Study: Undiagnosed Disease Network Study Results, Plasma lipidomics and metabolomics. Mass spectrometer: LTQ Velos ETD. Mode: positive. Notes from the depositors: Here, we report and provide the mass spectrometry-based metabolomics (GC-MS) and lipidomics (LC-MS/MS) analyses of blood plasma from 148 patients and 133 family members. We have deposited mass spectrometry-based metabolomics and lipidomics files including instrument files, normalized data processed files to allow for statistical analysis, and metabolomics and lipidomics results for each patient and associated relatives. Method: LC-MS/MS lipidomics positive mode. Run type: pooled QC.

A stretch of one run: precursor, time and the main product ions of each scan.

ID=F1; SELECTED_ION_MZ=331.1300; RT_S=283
(83.0535, 7)
(101.0611, 6)
(174.9903, 64)
(181.0961, 6)
(227.0370, 12)
(231.0387, 41)
(253.0103, 5)
(271.2759, 5)
(275.0453, 100)
(285.1674, 5)
(313.1866, 28)
(314.1759, 7)

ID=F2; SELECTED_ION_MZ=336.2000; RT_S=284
(97.0486, 8)
(99.1250, 8)
(101.0291, 10)
(113.1386, 8)
(115.1249, 10)
(123.1236, 11)
(138.0748, 5)
(157.0480, 5)
(164.1151, 7)
(194.2345, 7)
(196.1034, 4)
(204.1323, 6)
(222.2550, 9)
(248.2631, 6)
(276.1118, 15)
(278.2624, 10)
(290.2870, 9)
(292.2529, 5)
(294.2974, 6)
(300.3347, 6)
(318.2300, 100)
(319.1615, 57)

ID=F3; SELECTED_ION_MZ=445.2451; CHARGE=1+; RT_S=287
(179.2205, 6)
(197.1077, 6)
(199.1173, 6)
(203.0524, 5)
(255.0831, 7)
(311.3419, 6)
(313.1769, 8)
(315.1975, 15)
(329.3079, 5)
(333.1124, 14)
(346.7961, 8)
(357.3552, 8)
(368.4121, 6)
(371.3521, 5)
(381.3182, 6)
(385.2722, 14)
(387.3534, 15)
(389.2636, 7)
(399.4033, 15)
(401.4001, 6)
(403.3935, 11)
(409.3181, 20)
(410.1246, 8)
(411.3435, 5)
(427.3747, 100)
(428.3173, 56)
(429.2132, 45)
(436.9029, 18)

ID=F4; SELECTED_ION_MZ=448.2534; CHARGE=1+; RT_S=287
(97.0346, 15)
(99.0834, 18)
(109.1130, 11)
(111.0367, 12)
(113.1470, 16)
(115.0363, 14)
(123.0834, 16)
(141.0548, 14)
(157.0523, 21)
(169.0725, 31)
(187.1447, 11)
(204.1684, 11)
(318.2712, 35)
(353.2574, 20)
(354.2154, 14)
(371.2686, 18)
(381.2747, 12)
(385.2314, 12)
(388.1865, 10)
(391.2716, 24)
(392.2231, 28)
(397.2333, 11)
(403.2835, 13)
(412.7829, 15)
(413.3927, 20)
(429.3217, 22)
(430.3391, 45)
(431.2388, 100)

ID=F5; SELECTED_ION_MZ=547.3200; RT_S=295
(321.2632, 5)
(343.2782, 5)
(347.1852, 5)
(403.2514, 5)
(405.2667, 6)
(417.2373, 24)
(443.5261, 6)
(445.3307, 7)
(447.0966, 6)
(449.0915, 6)
(459.3344, 12)
(469.2250, 5)
(470.3506, 7)
(471.4358, 6)
(473.3994, 6)
(485.5137, 9)
(487.4323, 22)
(489.4926, 10)
(501.3765, 9)
(502.4801, 5)
(503.3034, 11)
(511.3804, 13)
(512.3691, 20)
(515.4521, 5)
(528.7291, 25)
(529.4839, 100)
(530.3557, 38)
(538.5676, 18)

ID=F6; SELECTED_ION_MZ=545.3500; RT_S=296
(211.2122, 7)
(239.1394, 6)
(255.2142, 8)
(283.2738, 7)
(339.2401, 8)
(341.2059, 6)
(355.2730, 10)
(383.3709, 7)
(415.1832, 20)
(425.2129, 8)
(441.2259, 7)
(447.2517, 9)
(451.3373, 7)
(455.3516, 7)
(457.2868, 13)
(468.3391, 8)
(469.3531, 10)
(471.2545, 8)
(482.2997, 7)
(485.2190, 32)
(486.7821, 12)
(487.4501, 13)
(499.3678, 11)
(501.2888, 13)
(509.3438, 16)
(510.4307, 19)
(527.2832, 100)
(528.3273, 46)

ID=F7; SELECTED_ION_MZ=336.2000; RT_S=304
(99.0564, 9)
(101.0721, 10)
(111.1078, 6)
(113.1265, 5)
(115.1503, 7)
(135.0461, 4)
(137.1338, 4)
(159.0831, 5)
(164.1152, 8)
(178.1601, 4)
(189.2007, 4)
(195.1956, 5)
(204.2432, 5)
(248.2282, 10)
(276.1636, 13)
(278.2851, 6)
(290.3138, 5)
(291.2591, 5)
(300.2861, 9)
(301.2210, 9)
(318.2544, 100)
(319.1958, 35)

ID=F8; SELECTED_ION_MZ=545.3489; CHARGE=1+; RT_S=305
(255.0760, 7)
(269.0709, 8)
(283.1589, 7)
(328.1781, 5)
(341.2833, 6)
(355.3099, 7)
(357.2573, 6)
(399.2019, 6)
(413.2234, 6)
(415.2582, 14)
(425.3139, 9)
(429.2466, 6)
(447.2108, 9)
(455.2950, 10)
(457.3676, 8)
(468.3503, 8)
(469.3265, 9)
(485.1105, 20)
(486.5799, 9)
(487.3635, 16)
(488.1496, 12)
(499.3425, 9)
(501.4082, 8)
(509.2365, 12)
(510.3275, 12)
(527.2125, 76)
(528.2990, 58)
(545.3503, 100)

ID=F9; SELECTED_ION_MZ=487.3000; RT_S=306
(319.1091, 11)
(375.1713, 100)
(431.2341, 24)

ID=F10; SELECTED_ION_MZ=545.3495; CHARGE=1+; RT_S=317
(299.8779, 5)
(321.7500, 5)
(510.4481, 5)
(526.7358, 6)
(527.4431, 14)
(528.3995, 9)
(536.2142, 100)
(536.9791, 16)

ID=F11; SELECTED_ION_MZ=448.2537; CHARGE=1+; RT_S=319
(97.0366, 14)
(99.0427, 17)
(109.0588, 11)
(111.0569, 14)
(113.0282, 12)
(115.0475, 21)
(123.1375, 16)
(127.1326, 6)
(138.9830, 8)
(141.0671, 16)
(157.0713, 15)
(169.0714, 28)
(187.1253, 6)
(204.1787, 13)
(215.1430, 5)
(243.1698, 8)
(275.0855, 6)
(318.1678, 39)
(371.3587, 8)
(381.2257, 7)
(388.3882, 7)
(397.2686, 11)
(403.3957, 11)
(412.3156, 11)
(413.2184, 36)
(429.3451, 38)
(430.3657, 60)
(431.2237, 100)

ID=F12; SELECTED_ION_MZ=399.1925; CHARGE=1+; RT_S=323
(199.0673, 12)
(299.1569, 70)
(343.1181, 100)
(381.2296, 5)
